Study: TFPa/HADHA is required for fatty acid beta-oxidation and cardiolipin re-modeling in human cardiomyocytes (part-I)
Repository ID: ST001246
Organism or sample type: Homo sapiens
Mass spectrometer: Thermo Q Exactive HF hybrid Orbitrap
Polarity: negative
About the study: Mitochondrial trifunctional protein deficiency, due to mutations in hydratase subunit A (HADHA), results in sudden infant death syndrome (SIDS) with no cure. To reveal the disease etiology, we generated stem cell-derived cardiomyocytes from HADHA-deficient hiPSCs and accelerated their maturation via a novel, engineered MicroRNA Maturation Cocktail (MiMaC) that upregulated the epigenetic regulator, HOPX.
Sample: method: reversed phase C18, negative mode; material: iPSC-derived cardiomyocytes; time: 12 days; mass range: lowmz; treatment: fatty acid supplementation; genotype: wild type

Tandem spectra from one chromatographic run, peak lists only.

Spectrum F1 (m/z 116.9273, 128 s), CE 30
<peaks>
90.008   19
99.925   230
116.927   1000
</peaks>

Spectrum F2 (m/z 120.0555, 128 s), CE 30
<peaks>
79.029   53
87.861   51
120.056   1000
</peaks>

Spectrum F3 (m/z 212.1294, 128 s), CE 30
<peaks>
92.049   290
136.042   193
141.000   313
146.096   457
148.112   1000
156.012   202
</peaks>

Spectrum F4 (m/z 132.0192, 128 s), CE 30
<peaks>
77.013   961
79.945   396
91.029   1000
94.978   397
100.964   457
</peaks>

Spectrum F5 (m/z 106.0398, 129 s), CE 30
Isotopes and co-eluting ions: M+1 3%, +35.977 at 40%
<peaks>
79.029   24
106.040   1000
</peaks>

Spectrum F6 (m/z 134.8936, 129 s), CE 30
<peaks>
99.925   22
100.889   11
134.894   1000
</peaks>

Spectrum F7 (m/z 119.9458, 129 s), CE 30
<peaks>
112.164   1000
</peaks>

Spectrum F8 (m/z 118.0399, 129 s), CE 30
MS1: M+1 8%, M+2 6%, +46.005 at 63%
<peaks>
91.029   440
100.925   377
118.040   1000
</peaks>

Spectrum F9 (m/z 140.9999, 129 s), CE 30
<peaks>
97.183   1000
</peaks>

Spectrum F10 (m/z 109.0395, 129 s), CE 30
<peaks>
70.095   105
72.875   113
79.007   114
82.028   217
109.040   1000
</peaks>

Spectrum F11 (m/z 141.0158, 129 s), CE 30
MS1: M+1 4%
<peaks>
119.989   207
138.475   208
141.020   1000
</peaks>

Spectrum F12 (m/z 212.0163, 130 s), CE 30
<peaks>
92.049   271
136.043   205
141.000   290
146.097   397
148.112   1000
156.012   165
</peaks>
